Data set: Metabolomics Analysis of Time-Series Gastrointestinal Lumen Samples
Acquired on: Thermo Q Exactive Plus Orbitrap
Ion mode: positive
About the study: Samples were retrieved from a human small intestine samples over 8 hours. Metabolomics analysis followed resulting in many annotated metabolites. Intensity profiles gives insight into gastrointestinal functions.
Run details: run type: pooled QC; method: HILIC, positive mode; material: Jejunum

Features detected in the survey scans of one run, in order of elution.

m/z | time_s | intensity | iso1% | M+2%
550.235 | 578 | 2.4e5 | - | -
85.029 | 578 | 2.2e5 | - | -
329.194 | 579 | 8.8e5 | 14 | -
294.162 | 579 | 4.4e5 | - | -
244.166 | 580 | 2.4e6 | 11 | -
111.092 | 580 | 2.1e6 | - | -
110.072 | 580 | 1.6e6 | - | -
247.104 | 580 | 4.9e5 | - | -
178.059 | 580 | 3.2e5 | - | -
315.203 | 580 | 3.0e5 | - | -
269.087 | 580 | 2.8e5 | - | -
214.145 | 580 | 5.0e5 | - | -
184.074 | 580 | 4.4e5 | - | -
177.145 | 580 | 3.0e5 | - | -
246.182 | 580 | 2.2e5 | - | -
129.103 | 581 | 1.6e6 | - | -
169.095 | 581 | 1.6e6 | - | -
90.092 | 581 | 1.4e6 | - | -
92.131 | 581 | 1.4e6 | - | -
651.284 | 581 | 7.3e5 | 19 | -
148.111 | 581 | 6.8e5 | - | -
154.157 | 581 | 5.7e5 | - | -
293.219 | 581 | 4.8e5 | - | -
91.125 | 581 | 3.4e5 | - | -
191.077 | 581 | 2.9e5 | - | -
137.153 | 581 | 2.4e5 | - | -
72.081 | 581 | 2.5e6 | - | -
139.123 | 581 | 1.7e6 | - | -
301.188 | 581 | 9.9e5 | - | -
225.124 | 581 | 3.7e5 | - | -
365.106 | 581 | 3.3e5 | - | -
317.194 | 581 | 2.3e5 | - | -
60.045 | 582 | 6.3e5 | - | -
72.081 | 583 | 2.5e6 | - | -
83.061 | 583 | 7.8e5 | - | -
277.115 | 583 | 2.5e5 | - | -
102.128 | 583 | 2.2e6 | - | -
117.099 | 583 | 1.8e6 | 6 | -
110.072 | 583 | 1.0e6 | 10 | -
367.173 | 583 | 6.6e5 | 19 | -
72.078 | 583 | 4.4e5 | - | -
133.097 | 583 | 4.0e5 | - | -
262.104 | 583 | 3.0e5 | - | -
381.189 | 584 | 4.7e5 | 24 | -
74.108 | 584 | 2.2e5 | - | -
285.120 | 584 | 7.8e5 | - | -
214.030 | 584 | 5.3e5 | - | -
359.205 | 584 | 4.5e5 | - | -
111.092 | 584 | 2.2e6 | - | -
400.231 | 584 | 7.1e5 | 14 | -
221.077 | 584 | 3.8e5 | - | -
74.085 | 584 | 2.2e5 | - | -
75.100 | 585 | 1.3e6 | - | -
257.125 | 585 | 5.1e5 | - | -
386.216 | 585 | 2.4e5 | - | -
72.081 | 586 | 2.6e6 | - | -
139.123 | 586 | 1.5e6 | - | -
100.112 | 586 | 5.8e5 | - | -
247.141 | 586 | 2.9e5 | - | -
333.665 | 586 | 2.3e5 | - | -
358.173 | 586 | 2.2e5 | - | -
284.136 | 586 | 2.1e6 | 11 | -
505.178 | 586 | 2.3e5 | - | -
325.114 | 587 | 2.2e5 | - | -
243.109 | 588 | 1.8e6 | 13 | -
85.029 | 588 | 2.8e5 | - | -
319.162 | 588 | 1.3e6 | 10 | -
358.209 | 588 | 9.2e5 | - | -
214.036 | 588 | 4.4e5 | - | -
684.257 | 588 | 4.1e5 | 41 | -
304.188 | 588 | 3.5e5 | - | -
115.123 | 589 | 8.4e5 | - | -
214.148 | 589 | 7.2e5 | 12 | -
550.236 | 589 | 5.2e5 | - | -
523.207 | 589 | 3.4e5 | - | -
97.029 | 589 | 2.7e5 | - | -
675.863 | 589 | 2.7e5 | 66 | -
365.106 | 590 | 1.1e6 | 17 | -
213.099 | 590 | 9.1e5 | - | -
360.151 | 590 | 5.1e5 | - | -
88.076 | 590 | 2.6e6 | - | -
184.986 | 591 | 1.4e6 | 7 | 45
139.988 | 591 | 4.1e5 | - | -
116.972 | 591 | 3.5e5 | - | -
145.955 | 591 | 2.5e5 | - | -
161.970 | 591 | 2.4e5 | - | -
143.959 | 591 | 5.7e5 | - | -
140.996 | 592 | 3.2e5 | - | -
214.032 | 592 | 6.9e5 | - | -
214.144 | 593 | 3.9e5 | - | -
294.149 | 593 | 3.4e5 | - | -
90.092 | 593 | 1.8e6 | - | -
684.257 | 593 | 5.9e5 | 28 | -
88.076 | 594 | 2.6e6 | - | -
118.086 | 594 | 2.6e6 | - | -
139.123 | 594 | 1.4e6 | - | -
116.107 | 594 | 8.0e5 | - | -
304.162 | 594 | 6.3e5 | 13 | -
232.141 | 594 | 1.4e6 | 10 | -
270.120 | 594 | 1.2e6 | 11 | -
